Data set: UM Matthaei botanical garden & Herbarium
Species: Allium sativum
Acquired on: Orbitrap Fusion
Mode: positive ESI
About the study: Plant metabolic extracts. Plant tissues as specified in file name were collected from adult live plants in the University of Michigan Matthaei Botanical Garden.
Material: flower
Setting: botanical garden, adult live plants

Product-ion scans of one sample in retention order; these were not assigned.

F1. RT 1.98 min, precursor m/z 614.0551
msms = [(82.936, 7), (222.017, 20), (293.063, 6), (310.997, 48), (329.009, 9), (373.986, 20), (386.060, 18), (396.978, 38), (415.029, 69), (420.009, 7), (448.043, 73), (510.026, 100), (511.034, 12), (573.018, 14)]

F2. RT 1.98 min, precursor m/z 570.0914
msms = [(216.001, 4), (234.010, 25), (252.021, 23), (289.016, 21), (290.023, 8), (303.032, 66), (308.034, 7), (321.042, 4), (322.013, 3), (335.005, 4), (352.006, 12), (353.015, 3), (393.045, 100)]

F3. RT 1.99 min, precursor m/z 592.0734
msms = [(58.975, 4), (78.903, 4), (82.935, 5), (310.998, 100), (325.017, 5), (329.008, 28), (373.989, 27), (398.478, 5), (415.029, 94), (508.888, 6)]

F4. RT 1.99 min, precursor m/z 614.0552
msms = [(180.978, 4), (222.017, 7), (310.998, 16), (329.007, 5), (373.989, 9), (386.061, 9), (396.979, 22), (415.028, 50), (421.045, 4), (448.043, 53), (510.026, 100), (511.032, 12), (573.015, 13), (614.054, 11)]

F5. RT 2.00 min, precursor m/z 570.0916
msms = [(216.002, 7), (234.010, 28), (252.021, 22), (259.042, 3), (289.017, 21), (290.025, 6), (303.031, 71), (308.034, 6), (321.043, 5), (322.014, 4), (335.004, 3), (352.007, 10), (393.045, 100), (422.684, 3)]

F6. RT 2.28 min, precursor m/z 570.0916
msms = [(82.941, 7), (108.993, 5), (234.010, 24), (252.021, 21), (289.016, 16), (290.024, 8), (303.031, 62), (308.035, 7), (321.041, 6), (352.007, 6), (392.999, 3), (393.045, 100), (422.670, 6), (513.972, 5)]

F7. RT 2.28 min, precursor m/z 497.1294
msms = [(82.936, 2), (155.014, 3), (185.042, 5), (203.052, 5), (276.027, 6), (294.038, 19), (335.076, 10), (365.105, 26), (393.100, 13), (422.672, 2), (456.090, 100), (497.129, 36)]

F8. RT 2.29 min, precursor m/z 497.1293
msms = [(155.014, 2), (185.042, 4), (203.052, 9), (276.027, 8), (294.037, 18), (335.075, 9), (365.105, 27), (393.100, 11), (422.652, 2), (456.090, 100), (497.130, 29)]

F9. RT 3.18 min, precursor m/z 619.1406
msms = [(176.183, 3), (229.050, 9), (247.060, 8), (312.020, 5), (329.047, 34), (330.030, 9), (347.058, 100), (365.067, 3), (422.705, 5), (458.090, 7), (490.098, 11), (531.157, 3), (550.112, 3), (619.140, 9)]

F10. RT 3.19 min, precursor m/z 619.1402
msms = [(211.039, 3), (229.048, 11), (247.059, 6), (312.021, 4), (329.047, 34), (330.031, 10), (347.058, 100), (348.041, 2), (365.069, 4), (458.088, 8), (490.097, 12), (619.143, 7)]

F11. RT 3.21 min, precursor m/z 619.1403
msms = [(229.049, 11), (247.059, 6), (273.039, 3), (312.021, 4), (321.947, 2), (329.047, 27), (330.030, 9), (347.058, 100), (361.056, 4), (365.069, 4), (458.092, 8), (475.287, 2), (490.097, 11), (619.140, 8)]

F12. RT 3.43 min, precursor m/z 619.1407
msms = [(107.114, 3), (200.906, 3), (204.017, 4), (229.049, 11), (247.060, 10), (301.071, 6), (312.022, 5), (329.048, 34), (330.032, 4), (347.058, 100), (365.070, 5), (458.090, 6), (490.099, 9), (619.144, 6)]

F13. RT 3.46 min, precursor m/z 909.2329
msms = [(82.937, 5), (162.058, 6), (229.050, 6), (271.337, 7), (329.048, 35), (335.911, 5), (347.058, 100), (458.092, 13), (490.098, 27), (619.141, 52), (746.467, 9), (780.709, 6), (787.502, 5)]

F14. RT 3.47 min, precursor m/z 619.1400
msms = [(186.007, 4), (204.018, 3), (229.049, 11), (247.060, 6), (283.060, 3), (301.072, 6), (329.047, 31), (330.031, 4), (347.058, 100), (365.069, 4), (370.073, 2), (458.090, 7), (490.098, 11), (619.141, 6)]

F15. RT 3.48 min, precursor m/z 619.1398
msms = [(186.007, 3), (204.018, 3), (229.049, 12), (247.060, 8), (283.059, 2), (301.073, 5), (329.047, 32), (330.033, 5), (347.058, 100), (365.067, 4), (370.073, 2), (458.089, 7), (490.099, 8), (619.142, 7)]

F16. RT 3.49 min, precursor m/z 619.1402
msms = [(186.007, 3), (204.017, 3), (229.050, 12), (247.060, 7), (283.060, 3), (301.071, 5), (329.047, 33), (330.033, 4), (347.058, 100), (348.042, 3), (365.068, 4), (458.091, 7), (490.100, 10), (619.139, 7)]

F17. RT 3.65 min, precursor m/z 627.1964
msms = [(222.044, 7), (240.054, 4), (333.075, 36), (334.059, 3), (351.086, 100), (369.101, 5), (374.101, 3), (462.118, 6), (498.156, 11), (627.196, 8)]

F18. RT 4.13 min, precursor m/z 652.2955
msms = [(77.085, 4), (97.982, 3), (137.059, 10), (148.097, 8), (297.112, 8), (302.868, 5), (313.142, 9), (325.142, 13), (422.679, 5), (652.295, 100)]

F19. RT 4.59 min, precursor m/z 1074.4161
msms = [(137.059, 12), (149.060, 5), (175.039, 11), (177.054, 100), (201.054, 23), (219.102, 12), (293.079, 7), (321.097, 6), (325.106, 31), (337.107, 10), (341.137, 6), (355.118, 35), (670.550, 6), (746.489, 7)]

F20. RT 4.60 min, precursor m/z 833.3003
msms = [(131.049, 29), (161.060, 19), (162.067, 17), (163.075, 18), (177.054, 17), (207.065, 25), (291.063, 8), (311.090, 12), (323.091, 53), (341.102, 69), (365.137, 37), (383.148, 100), (670.575, 10), (746.523, 10)]

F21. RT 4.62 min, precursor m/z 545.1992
msms = [(365.139, 12), (383.148, 27), (545.199, 100)]

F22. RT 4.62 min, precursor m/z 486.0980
msms = [(87.966, 4), (95.940, 3), (191.049, 17), (192.056, 6), (293.039, 24), (354.074, 22), (357.991, 6), (383.035, 10), (399.030, 100), (412.061, 24), (415.813, 4), (442.105, 5), (445.060, 4), (486.101, 25)]

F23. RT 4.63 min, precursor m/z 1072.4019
msms = [(137.060, 29), (145.029, 6), (161.059, 9), (162.067, 7), (175.039, 11), (177.054, 100), (179.071, 8), (201.054, 18), (311.126, 18), (325.107, 24), (337.106, 8), (355.116, 33), (485.160, 8), (499.162, 6)]

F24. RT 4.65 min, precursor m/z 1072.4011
msms = [(137.059, 26), (145.028, 7), (175.039, 6), (175.075, 6), (177.054, 100), (179.070, 7), (201.054, 19), (279.101, 5), (311.128, 14), (323.127, 6), (325.107, 22), (337.106, 7), (355.116, 24), (373.126, 6)]

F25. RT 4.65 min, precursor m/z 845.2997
msms = [(137.060, 37), (151.039, 75), (175.039, 23), (177.055, 100), (179.070, 16), (189.091, 27), (195.065, 22), (196.073, 20), (219.065, 20), (313.143, 80), (339.085, 46), (353.101, 12), (371.112, 68), (515.154, 18)]

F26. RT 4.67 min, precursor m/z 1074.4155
msms = [(137.060, 9), (145.028, 7), (175.039, 7), (177.054, 100), (179.070, 5), (201.054, 20), (325.107, 23), (331.154, 7), (337.106, 10), (339.107, 7), (341.138, 5), (355.117, 35), (383.148, 9), (517.172, 6)]

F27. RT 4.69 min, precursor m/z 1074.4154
msms = [(137.060, 10), (145.028, 7), (175.038, 5), (177.054, 100), (179.070, 5), (201.054, 18), (325.107, 21), (331.153, 6), (337.107, 12), (339.108, 5), (341.138, 5), (355.117, 32), (383.149, 6), (517.170, 5)]

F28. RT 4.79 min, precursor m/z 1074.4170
msms = [(137.059, 22), (151.075, 10), (163.075, 14), (177.054, 100), (177.091, 7), (201.054, 35), (313.145, 8), (325.106, 15), (331.154, 24), (337.106, 15), (355.117, 60), (383.150, 8), (746.536, 8), (914.085, 7)]

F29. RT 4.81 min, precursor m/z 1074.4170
msms = [(137.060, 25), (151.075, 8), (175.038, 9), (177.054, 100), (201.054, 43), (287.127, 11), (313.143, 13), (325.106, 13), (331.153, 20), (337.108, 13), (355.118, 58), (383.149, 16), (499.155, 9), (942.213, 8)]

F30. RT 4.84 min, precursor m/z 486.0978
msms = [(191.048, 10), (192.056, 6), (205.040, 5), (292.109, 3), (293.039, 8), (354.073, 22), (357.990, 14), (383.036, 8), (399.029, 100), (412.061, 28), (426.077, 8), (442.109, 3), (445.058, 4), (486.098, 27)]

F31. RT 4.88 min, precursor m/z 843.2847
msms = [(133.029, 32), (137.060, 22), (149.060, 46), (150.067, 14), (165.055, 16), (175.039, 87), (177.054, 40), (201.054, 21), (293.081, 18), (307.096, 20), (321.112, 14), (325.107, 100), (327.122, 15), (469.148, 17)]

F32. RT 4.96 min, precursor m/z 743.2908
msms = [(137.059, 10), (149.912, 7), (177.054, 67), (177.991, 6), (179.072, 8), (219.065, 19), (251.091, 80), (256.216, 13), (315.106, 7), (339.123, 10), (365.136, 36), (383.147, 100), (563.222, 15), (632.866, 8)]

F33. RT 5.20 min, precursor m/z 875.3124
msms = [(137.060, 32), (151.075, 5), (161.059, 8), (175.038, 8), (175.075, 7), (177.054, 100), (179.070, 12), (201.054, 13), (311.128, 11), (321.102, 5), (323.127, 7), (325.105, 17), (355.117, 14), (371.112, 8)]

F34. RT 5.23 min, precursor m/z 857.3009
msms = [(137.059, 41), (145.028, 9), (161.060, 8), (175.039, 8), (175.074, 9), (177.054, 100), (201.054, 26), (279.100, 8), (297.112, 6), (311.127, 11), (321.098, 8), (322.119, 11), (325.107, 19), (355.119, 20)]

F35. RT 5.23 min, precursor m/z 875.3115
msms = [(137.060, 36), (145.028, 7), (151.039, 6), (161.059, 8), (175.039, 14), (175.075, 9), (177.054, 100), (179.070, 7), (201.055, 17), (311.127, 11), (323.127, 7), (325.107, 15), (355.117, 9), (371.111, 8)]

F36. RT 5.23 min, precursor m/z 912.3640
msms = [(137.060, 9), (145.028, 5), (151.075, 3), (175.039, 6), (177.054, 100), (179.070, 5), (201.054, 13), (321.095, 5), (325.106, 16), (337.106, 8), (339.108, 5), (341.138, 8), (355.117, 21), (383.150, 4)]

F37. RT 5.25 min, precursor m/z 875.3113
msms = [(137.060, 28), (145.028, 7), (161.059, 6), (175.039, 7), (175.075, 10), (177.054, 100), (179.070, 6), (201.054, 14), (291.101, 6), (311.127, 12), (323.127, 7), (325.107, 10), (355.117, 7), (371.111, 7)]

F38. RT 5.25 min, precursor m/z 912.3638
msms = [(137.060, 10), (145.028, 6), (175.039, 6), (177.054, 100), (179.070, 6), (201.055, 11), (311.126, 5), (321.097, 5), (325.107, 16), (337.107, 8), (339.108, 7), (341.138, 7), (355.117, 21), (383.149, 7)]

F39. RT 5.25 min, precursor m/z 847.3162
msms = [(137.060, 22), (145.028, 8), (175.039, 11), (177.055, 100), (179.070, 9), (201.054, 76), (203.070, 8), (325.106, 12), (337.106, 13), (355.117, 46), (365.137, 7), (383.149, 29), (464.397, 7), (747.785, 7)]

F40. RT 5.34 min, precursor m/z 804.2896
msms = [(149.060, 17), (167.070, 22), (177.054, 12), (181.049, 39), (181.085, 16), (191.070, 100), (209.080, 59), (235.095, 11), (263.091, 28), (357.133, 11), (385.128, 13), (417.156, 16), (505.252, 6), (746.589, 8)]

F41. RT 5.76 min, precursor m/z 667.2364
msms = [(82.929, 5), (281.134, 5), (334.650, 9), (334.695, 12), (440.142, 25), (631.996, 5), (659.731, 5), (667.235, 100)]

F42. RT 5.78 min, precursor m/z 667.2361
msms = [(61.039, 5), (75.987, 6), (91.968, 5), (114.131, 6), (122.030, 6), (163.084, 6), (267.855, 6), (334.668, 24), (440.143, 25), (667.233, 100)]

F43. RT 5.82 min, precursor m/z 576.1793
msms = [(82.934, 2), (334.668, 5), (437.181, 5), (450.190, 3), (473.157, 100), (486.166, 18), (535.142, 8), (576.179, 20)]

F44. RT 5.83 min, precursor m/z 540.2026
msms = [(334.661, 2), (437.180, 100), (450.188, 28), (499.163, 10), (540.202, 16)]

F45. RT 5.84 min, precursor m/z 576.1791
msms = [(358.884, 2), (437.180, 4), (444.509, 2), (450.190, 3), (473.157, 100), (473.225, 5), (486.165, 20), (535.139, 7), (576.179, 18)]

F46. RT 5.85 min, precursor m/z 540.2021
msms = [(334.670, 3), (437.181, 100), (450.188, 28), (499.164, 8), (540.202, 17)]

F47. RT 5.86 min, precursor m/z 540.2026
msms = [(74.012, 4), (197.030, 4), (339.702, 4), (359.324, 5), (437.180, 100), (450.187, 44), (499.162, 11), (540.202, 22)]

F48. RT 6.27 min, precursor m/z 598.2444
msms = [(91.860, 3), (148.168, 3), (305.134, 3), (334.738, 9), (345.947, 3), (369.303, 3), (394.177, 4), (422.897, 3), (449.105, 3), (495.221, 100), (508.230, 23), (557.205, 9), (598.244, 21)]

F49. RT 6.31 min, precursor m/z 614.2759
msms = [(334.716, 2), (334.756, 3), (380.195, 4), (511.253, 100), (524.262, 26), (573.234, 11), (614.277, 12)]

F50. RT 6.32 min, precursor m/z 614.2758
msms = [(334.749, 2), (380.195, 3), (511.254, 100), (524.261, 22), (573.238, 10), (614.275, 16)]

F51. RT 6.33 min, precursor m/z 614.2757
msms = [(334.701, 3), (334.741, 5), (380.196, 3), (422.890, 2), (511.253, 100), (524.262, 26), (573.238, 10), (614.276, 19)]

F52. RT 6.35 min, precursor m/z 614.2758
msms = [(126.048, 4), (228.180, 4), (317.855, 4), (327.211, 5), (334.723, 17), (353.958, 4), (390.869, 5), (422.916, 7), (484.964, 4), (511.253, 100), (524.262, 32), (573.237, 12), (581.318, 6), (614.275, 25)]

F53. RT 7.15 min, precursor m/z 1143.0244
msms = [(187.060, 21), (205.070, 59), (206.074, 16), (271.206, 15), (289.216, 9), (374.096, 9), (433.330, 29), (434.333, 32), (435.335, 14), (581.252, 100), (581.754, 59), (596.385, 11), (597.388, 11), (1143.026, 100)]

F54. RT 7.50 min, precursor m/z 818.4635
msms = [(72.045, 5), (149.059, 5), (177.054, 6), (181.086, 11), (191.070, 18), (209.081, 100), (232.096, 8), (251.091, 69), (252.099, 6), (262.106, 7), (298.273, 3), (411.144, 3), (470.323, 3), (740.438, 3)]

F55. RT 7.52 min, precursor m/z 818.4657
msms = [(60.045, 3), (72.045, 5), (149.059, 3), (177.054, 5), (181.086, 11), (191.070, 19), (209.080, 100), (232.096, 6), (234.113, 3), (251.091, 69), (252.099, 6), (262.106, 4), (298.274, 3), (740.435, 3)]

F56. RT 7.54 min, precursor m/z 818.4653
msms = [(60.045, 4), (72.045, 4), (177.054, 5), (181.085, 11), (184.073, 5), (191.070, 21), (209.081, 100), (232.096, 5), (251.091, 75), (252.099, 6), (261.220, 4), (313.272, 7), (335.257, 4), (740.439, 4)]

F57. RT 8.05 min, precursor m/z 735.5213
msms = [(59.050, 3), (131.107, 7), (177.088, 79), (179.104, 2), (193.119, 71), (207.099, 21), (209.151, 3), (223.130, 100), (239.161, 8), (253.140, 22), (267.157, 3), (269.172, 12), (309.202, 3), (339.213, 3)]

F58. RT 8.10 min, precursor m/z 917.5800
msms = [(503.244, 26), (521.253, 14), (547.235, 9), (552.278, 24), (565.244, 38), (579.261, 72), (580.269, 11), (606.247, 18), (607.255, 51), (621.232, 13), (639.280, 100), (799.549, 10), (885.551, 47), (917.571, 46)]

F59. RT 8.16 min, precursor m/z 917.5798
msms = [(503.242, 25), (521.255, 20), (547.236, 10), (552.276, 26), (565.244, 41), (579.261, 74), (580.268, 10), (606.246, 21), (607.255, 50), (621.235, 10), (639.281, 100), (799.547, 10), (885.551, 47), (917.571, 54)]

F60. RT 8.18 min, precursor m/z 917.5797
msms = [(503.243, 25), (521.254, 15), (547.233, 11), (552.277, 24), (565.244, 38), (579.261, 82), (580.267, 10), (606.246, 21), (607.254, 50), (621.236, 13), (639.280, 100), (799.552, 9), (885.550, 47), (917.573, 55)]

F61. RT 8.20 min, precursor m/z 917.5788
msms = [(503.243, 23), (521.254, 12), (547.238, 8), (552.279, 29), (565.243, 32), (579.261, 71), (580.267, 8), (606.246, 20), (607.254, 50), (621.233, 9), (639.280, 100), (799.548, 12), (885.550, 46), (917.571, 50)]

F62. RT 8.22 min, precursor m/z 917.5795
msms = [(503.244, 28), (521.255, 16), (547.234, 11), (552.277, 25), (565.244, 39), (579.261, 73), (580.268, 12), (606.246, 21), (607.255, 52), (621.238, 12), (639.280, 100), (799.550, 15), (885.549, 49), (917.569, 53)]

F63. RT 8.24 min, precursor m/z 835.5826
msms = [(187.036, 50), (283.201, 4), (297.219, 4), (379.186, 17), (435.318, 5), (447.250, 17), (515.312, 6), (571.444, 5), (599.372, 5), (653.526, 35), (655.541, 12), (671.536, 100), (817.567, 11), (835.582, 96)]

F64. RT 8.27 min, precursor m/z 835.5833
msms = [(187.036, 56), (283.203, 8), (379.187, 16), (392.231, 4), (447.249, 18), (503.384, 5), (515.312, 5), (599.370, 5), (653.526, 42), (655.541, 13), (671.536, 100), (803.550, 5), (817.574, 10), (835.583, 90)]

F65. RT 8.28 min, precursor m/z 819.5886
msms = [(187.036, 10), (295.130, 3), (321.145, 3), (329.172, 4), (357.203, 29), (363.192, 3), (391.210, 3), (421.232, 21), (447.249, 9), (529.325, 3), (639.545, 14), (655.541, 45), (801.574, 16), (819.585, 100)]

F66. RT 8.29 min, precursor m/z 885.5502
msms = [(547.233, 75), (579.259, 9), (606.246, 22), (607.254, 100), (857.555, 13), (885.546, 71)]

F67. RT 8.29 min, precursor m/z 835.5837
msms = [(187.036, 49), (283.201, 6), (379.187, 22), (392.230, 5), (435.320, 6), (447.249, 14), (515.310, 7), (639.510, 6), (653.526, 38), (655.541, 10), (671.535, 100), (747.665, 4), (817.572, 13), (835.582, 85)]

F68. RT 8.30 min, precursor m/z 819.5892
msms = [(187.037, 11), (295.129, 4), (329.172, 4), (331.186, 3), (357.203, 31), (421.233, 18), (431.254, 3), (447.248, 9), (637.528, 3), (639.545, 13), (655.541, 52), (747.629, 4), (801.576, 12), (819.584, 100)]

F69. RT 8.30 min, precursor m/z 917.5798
msms = [(503.243, 25), (521.252, 11), (547.236, 9), (552.278, 22), (565.243, 35), (579.261, 68), (580.267, 14), (606.246, 20), (607.254, 48), (621.228, 11), (639.281, 100), (799.547, 11), (885.550, 54), (917.567, 47)]

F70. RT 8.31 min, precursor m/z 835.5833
msms = [(187.036, 53), (261.221, 4), (283.202, 7), (379.187, 25), (392.231, 6), (435.321, 5), (447.250, 16), (515.310, 6), (599.369, 4), (653.525, 34), (655.540, 11), (671.536, 100), (817.567, 10), (835.582, 87)]

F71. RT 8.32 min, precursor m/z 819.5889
msms = [(184.073, 3), (187.037, 11), (295.130, 3), (329.170, 5), (331.186, 3), (357.203, 24), (421.233, 7), (431.252, 3), (447.248, 8), (529.327, 3), (639.548, 13), (655.541, 58), (801.574, 13), (819.584, 100)]

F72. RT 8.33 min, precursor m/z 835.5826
msms = [(187.036, 57), (215.139, 5), (283.203, 9), (379.186, 25), (392.230, 6), (435.321, 6), (447.248, 14), (515.311, 5), (599.369, 6), (653.525, 36), (655.539, 10), (671.536, 100), (817.570, 12), (835.582, 79)]

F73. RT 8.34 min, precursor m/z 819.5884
msms = [(187.036, 11), (295.130, 2), (329.173, 4), (357.203, 32), (421.234, 4), (431.254, 2), (447.251, 6), (637.529, 4), (639.546, 12), (647.425, 2), (655.540, 66), (801.573, 11), (809.672, 2), (819.584, 100)]

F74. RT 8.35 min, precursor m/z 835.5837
msms = [(187.036, 59), (283.202, 7), (379.186, 22), (392.230, 8), (435.320, 6), (447.250, 19), (515.312, 5), (599.367, 5), (653.526, 44), (655.540, 10), (671.535, 100), (747.573, 5), (817.578, 10), (835.583, 83)]

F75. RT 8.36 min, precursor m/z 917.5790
msms = [(503.244, 28), (521.256, 16), (547.234, 10), (552.276, 27), (565.244, 39), (579.261, 77), (580.267, 13), (606.246, 20), (607.254, 52), (621.233, 9), (639.281, 100), (799.556, 12), (885.551, 45), (917.572, 57)]

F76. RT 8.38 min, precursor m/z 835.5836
msms = [(187.036, 54), (283.202, 8), (313.273, 5), (379.187, 26), (392.229, 5), (435.321, 5), (447.249, 15), (515.313, 4), (599.370, 6), (653.525, 37), (655.538, 7), (671.536, 100), (817.572, 12), (835.583, 76)]

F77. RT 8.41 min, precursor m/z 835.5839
msms = [(187.036, 53), (283.203, 8), (313.273, 5), (379.186, 26), (392.232, 6), (435.322, 5), (447.247, 19), (515.311, 4), (599.368, 5), (653.526, 33), (655.535, 7), (671.536, 100), (817.575, 11), (835.582, 77)]

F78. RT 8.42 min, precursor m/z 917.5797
msms = [(503.243, 27), (521.254, 18), (547.230, 12), (552.277, 26), (565.243, 35), (579.261, 68), (580.268, 11), (606.244, 20), (607.254, 53), (621.233, 13), (639.280, 100), (799.551, 11), (885.550, 48), (917.570, 46)]
